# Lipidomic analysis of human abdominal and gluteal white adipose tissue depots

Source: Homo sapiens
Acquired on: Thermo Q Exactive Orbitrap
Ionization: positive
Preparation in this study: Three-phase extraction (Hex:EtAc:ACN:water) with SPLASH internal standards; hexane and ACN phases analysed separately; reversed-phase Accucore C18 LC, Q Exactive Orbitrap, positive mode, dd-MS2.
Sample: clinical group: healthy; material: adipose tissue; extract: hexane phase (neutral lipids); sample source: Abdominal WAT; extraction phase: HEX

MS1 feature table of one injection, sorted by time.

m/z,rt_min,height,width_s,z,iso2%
272.877,34.07,3.1e4,27,-,-
470.822,34.11,3.3e4,21,-,-
358.296,34.11,3.2e4,43,-,-
623.230,34.16,3.5e4,19,-,-
755.660,34.16,3.2e4,70,-,-
678.798,34.20,3.9e4,70,-,-
302.197,34.20,3.2e4,53,-,-
279.196,34.20,3.1e4,37,-,-
378.841,34.20,3.1e4,16,-,-
558.439,34.24,3.6e4,67,-,-
460.328,34.24,3.5e4,27,-,-
295.191,34.29,4.0e4,76,-,-
315.180,34.29,3.1e4,19,-,-
363.831,34.29,3.1e4,21,-,-
410.951,34.33,3.6e4,24,-,-
396.368,34.33,3.2e4,56,-,-
667.090,34.42,4.3e4,19,-,-
556.444,34.42,3.1e4,24,-,-
863.755,34.42,3.1e4,32,-,-
696.440,34.51,3.4e4,24,-,-
360.239,34.51,3.1e4,29,-,-
633.818,34.51,3.0e4,19,-,-
608.221,34.56,4.8e4,35,-,-
314.147,34.56,3.8e4,27,-,-
317.116,34.64,3.6e4,48,-,-
385.296,34.64,3.2e4,35,-,-
360.312,34.82,3.6e4,43,-,-
